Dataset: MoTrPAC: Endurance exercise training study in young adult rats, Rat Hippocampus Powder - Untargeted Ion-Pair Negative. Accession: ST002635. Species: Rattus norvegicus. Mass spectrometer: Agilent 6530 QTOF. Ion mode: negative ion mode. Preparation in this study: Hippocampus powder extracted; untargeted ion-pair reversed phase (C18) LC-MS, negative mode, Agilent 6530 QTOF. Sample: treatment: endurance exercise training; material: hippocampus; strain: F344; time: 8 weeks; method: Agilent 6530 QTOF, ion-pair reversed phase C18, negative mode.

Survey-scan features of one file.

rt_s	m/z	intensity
572	568.101	5.4e4
572	787.113	2.2e4
572	590.083	2.2e4
572	765.130	1.8e4
572	393.053	1.2e4
572	584.069	7.8e3
573	174.041	3.3e4
573	785.105	1.4e4
573	809.094	1.0e4
573	1006.125	9.1e3
573	781.097	7.6e3
573	807.087	7.6e3
573	984.142	5.6e3
574	588.075	4.2e4
574	686.123	7.8e3
578	755.095	6.1e3
579	1117.136	1.5e4
579	1139.117	1.2e4
579	643.042	1.1e4
579	1161.099	8.2e3
580	558.065	1.8e5
580	580.046	1.5e4
580	525.020	8.4e3
580	382.100	8.2e3
581	665.068	3.0e4
581	1001.088	2.0e4
581	687.050	7.3e3
581	1045.051	5.4e3
582	1023.070	1.3e4
583	442.017	3.2e4
583	885.041	1.5e4
583	907.023	9.3e3
584	402.995	9.8e3
584	846.021	7.8e3
587	61.989	6.2e3
588	742.068	7.8e4
588	862.017	8.3e3
588	764.050	6.3e3
589	840.035	2.6e4
589	620.020	8.7e3
590	784.068	1.9e4
590	194.928	8.2e3
590	882.033	5.6e3
591	686.099	2.8e4
591	762.085	1.7e4
591	1124.062	7.9e3
591	96.961	6.6e3
592	664.118	5.5e5
592	1026.095	1.9e4
592	1082.063	9.6e3
593	1004.113	5.0e4
593	1113.126	6.3e3
593	1062.944	5.9e3
594	678.985	8.1e4
594	338.989	6.9e4
594	1106.013	3.0e4
594	1091.145	2.8e4
594	1040.962	2.5e4
594	700.967	1.9e4
594	1018.980	6.2e3
595	766.018	2.6e5
595	572.080	3.5e4
595	1127.995	3.2e4
595	1193.046	3.0e4
595	788.000	2.8e4
595	772.038	7.6e3
595	1149.977	7.5e3
598	426.022	1.5e5
598	853.052	1.1e5
598	796.029	2.1e4
598	448.004	9.7e3
598	708.996	7.1e3
598	809.982	6.4e3
599	748.008	2.0e4
599	875.033	2.0e4
599	660.975	1.1e4
599	510.999	1.0e4
599	780.035	8.0e3
599	1109.984	6.0e3
599	897.015	5.5e3
601	640.031	7.8e3
603	191.020	9.6e3
613	678.986	6.5e3
614	740.188	5.9e3
617	217.065	6.9e3
618	422.088	1.1e4
618	146.966	9.8e3
621	61.989	6.3e3
623	695.102	5.7e3
624	615.139	1.0e4
624	593.158	5.8e3
624	289.068	5.7e3
625	629.156	3.4e5
625	607.174	3.1e5
625	303.084	3.0e5
625	955.228	9.9e4
625	651.138	6.9e4
625	977.210	5.9e4
625	285.073	5.0e4
625	325.065	2.2e4
625	999.192	1.6e4
625	673.120	1.6e4
625	645.124	1.1e4
625	388.061	6.9e3
625	993.178	6.9e3
625	1021.174	5.9e3
625	667.107	5.6e3
626	971.197	1.2e4
626	832.061	7.6e3
626	403.009	5.6e3
626	347.047	5.6e3
626	68.246	5.6e3
630	788.138	1.9e4
630	766.157	7.5e3
630	810.121	5.8e3
631	982.991	1.3e5
631	980.017	1.1e5
631	462.067	3.9e4
631	687.107	1.7e4
632	947.123	1.2e4
632	925.141	1.0e4
633	691.276	6.2e4
633	484.049	2.5e4
633	969.103	1.0e4
633	991.083	5.8e3
634	408.130	2.3e4
634	345.135	1.3e4
634	427.137	7.9e3
634	713.258	7.7e3
634	852.172	7.4e3
634	430.112	6.8e3
634	445.059	5.8e3
639	579.027	3.3e4
639	601.009	9.1e3
640	686.141	2.2e4
643	146.966	1.2e4
644	784.150	4.0e4
644	806.132	1.2e4
644	991.209	9.6e3
649	685.096	9.1e3
650	663.113	2.3e4
650	320.062	1.6e4
650	1192.089	5.6e3
651	849.039	1.8e4
652	871.022	8.5e3
653	505.989	7.0e4
653	1012.984	1.7e4
653	728.152	7.3e3
654	527.971	1.7e4
654	1034.966	1.5e4
654	1056.947	8.2e3
657	652.047	7.9e3
673	326.193	2.9e4
673	130.944	9.2e3
676	1137.120	8.3e3
676	1124.087	7.9e3
677	1071.175	6.0e4
677	1093.156	2.8e4
677	1115.138	1.3e4
677	1159.103	5.5e3
678	124.984	2.0e4
681	766.105	3.0e5
682	788.086	7.6e4
682	980.016	2.5e4
682	810.068	2.1e4
682	895.045	2.0e4
682	873.063	1.8e4
683	1064.999	8.6e3
683	1149.976	6.2e3
688	808.118	4.9e4
688	830.099	1.5e4
700	212.979	6.7e3
714	399.323	8.9e3
714	339.302	5.9e3
715	402.298	1.0e4
766	983.993	6.2e3
808	558.328	7.9e3
809	473.218	2.4e4
825	537.343	6.4e3
826	515.314	6.8e3
827	542.334	3.7e5
827	539.359	3.1e5
827	61.989	1.5e5
827	1019.703	1.5e4
827	146.966	1.3e4
827	621.362	6.4e3
835	59.014	8.5e3
835	367.212	5.5e3
839	980.016	9.1e4
839	1040.037	7.3e3
840	982.990	7.9e4
844	911.764	6.2e3
854	911.737	5.5e3
855	654.398	9.2e3
857	470.247	1.7e4
857	124.981	1.4e4
858	146.962	1.1e4
862	529.337	5.7e3
863	265.141	1.2e4
866	297.145	4.8e4
866	382.121	9.9e3
866	637.047	6.8e3
866	722.022	6.0e3
867	561.343	1.6e4
867	467.096	7.2e3
867	552.071	6.9e3
872	326.184	1.6e4
872	808.576	7.2e3
875	982.964	2.3e4
875	979.989	1.7e4
876	481.112	9.8e3
876	566.087	9.0e3
876	481.286	8.2e3
876	651.062	6.8e3
877	481.298	8.0e3
877	651.079	7.8e3
877	736.056	5.7e3
877	481.257	5.6e3
879	643.289	1.2e4
880	619.289	2.8e5
880	311.169	1.4e5
880	575.373	3.9e4
880	704.266	3.4e4
880	421.226	1.9e4
880	701.292	1.8e4
880	789.243	1.3e4
880	301.166	1.1e4
880	361.187	1.0e4
880	481.124	9.7e3
880	953.446	9.1e3
880	931.464	5.6e3
881	568.268	7.8e4
881	396.147	2.0e4
881	653.246	1.5e4
881	566.101	8.6e3
881	393.172	8.4e3
881	734.411	5.5e3
883	555.275	3.3e4
884	531.273	2.2e4
884	980.016	1.3e4
885	874.222	7.7e3
885	808.597	7.4e3
886	675.227	6.2e3
886	507.274	5.7e3
891	590.349	1.1e4
891	293.158	7.5e3
892	605.276	7.0e4
892	602.302	6.6e4
892	500.241	6.0e4
892	585.212	1.3e4
892	690.247	9.6e3
892	868.453	9.5e3
892	495.103	7.7e3
892	1067.531	6.8e3
892	582.240	6.5e3
892	684.299	5.4e3
893	775.218	6.3e3
893	687.274	5.7e3
895	972.299	9.3e3
895	578.292	5.8e3
896	982.918	1.6e4
900	602.347	4.1e4
900	775.277	5.7e3
901	718.417	1.8e4
901	655.421	7.8e3
902	522.284	1.6e4
903	509.289	8.2e4
903	594.267	1.4e4
903	603.404	8.5e3
903	572.301	8.0e3
903	581.321	7.3e3
903	679.247	6.1e3
903	496.313	6.0e3
904	339.200	4.7e4
904	311.169	7.4e3
904	424.178	6.8e3
904	591.292	5.9e3
905	597.305	2.2e4
905	982.992	1.7e4
905	124.984	1.5e4
905	980.016	1.1e4
905	682.284	5.5e3
906	61.989	9.6e4
906	698.287	6.3e4
906	695.313	5.8e4
906	808.598	5.5e3
909	554.304	8.6e4
914	524.319	1.7e4
914	546.304	8.8e3
914	526.298	5.5e3
915	583.337	1.2e5
915	478.294	3.1e4
915	668.314	1.7e4
915	544.328	1.3e4
915	255.233	1.2e4
915	753.292	1.1e4
915	838.270	1.0e4
915	665.340	9.5e3
915	662.366	8.1e3
915	923.246	7.2e3
915	563.272	6.9e3
916	580.362	9.3e4
916	1104.684	6.1e3
917	528.310	1.6e4
917	687.384	6.4e3
918	452.279	2.4e4
918	1078.669	1.4e4
918	1163.646	7.0e3
918	1075.693	5.5e3
919	437.291	2.1e4
919	947.610	7.0e3
920	557.321	2.8e5
920	554.347	2.7e5
920	1052.653	4.6e4
920	636.349	2.3e4
920	639.324	2.1e4
920	1137.631	1.7e4
920	1049.678	1.5e4
920	59.015	7.9e3
920	480.309	6.1e3
920	722.534	5.7e3
921	146.966	3.5e4
921	642.299	2.8e4
921	812.254	1.7e4
921	727.276	1.2e4
921	897.231	1.1e4
921	281.249	9.7e3
922	982.209	7.3e3
922	1067.185	5.4e3
923	550.335	1.0e4
925	478.294	3.4e4
925	563.272	7.2e3
926	583.337	1.2e5
926	580.362	9.1e4
926	665.341	9.8e3
927	668.315	1.8e4
927	838.270	1.2e4
927	753.292	1.0e4
927	662.365	9.8e3
927	1104.684	7.2e3
928	923.247	8.7e3
928	1008.225	6.6e3
929	327.233	6.6e4
929	412.211	1.5e4
929	848.582	1.1e4
929	409.236	1.1e4
931	599.321	3.8e4
931	684.298	7.2e3
932	640.348	9.0e3
933	436.284	1.8e4
933	653.456	5.7e3
934	824.583	1.0e4
935	303.234	5.9e5
935	629.456	1.3e5
935	388.211	9.5e4
935	607.474	7.1e4
935	473.283	5.7e4
935	385.237	4.7e4
935	714.433	2.0e4
935	470.215	1.5e4
935	467.239	1.2e4
935	955.677	1.2e4
935	711.458	1.2e4
935	473.189	9.7e3
935	798.566	8.3e3
935	737.488	5.8e3
937	524.300	1.4e4
939	601.419	7.9e3
939	788.522	5.9e3
940	462.300	1.2e5
940	547.277	2.9e4
940	632.255	1.6e4
940	717.233	1.4e4
940	887.188	8.5e3
940	1142.121	5.8e3
940	605.456	5.4e3
941	802.210	1.2e4
941	544.302	1.0e4
941	279.233	1.0e4
941	972.165	9.0e3
941	1057.142	6.7e3
942	567.342	5.6e3
947	543.341	6.0e3
948	585.352	1.8e4
948	582.378	8.3e3
951	59.015	6.1e3
958	480.310	3.9e4
958	565.288	1.2e4
958	650.265	6.1e3
958	735.243	5.8e3
961	670.330	2.3e4
961	664.381	7.4e3
962	585.353	1.3e5
962	582.378	8.5e4
962	840.285	1.8e4
962	755.307	1.2e4
962	1010.240	1.0e4
962	1108.715	7.8e3
963	778.597	2.1e4
963	925.263	1.4e4
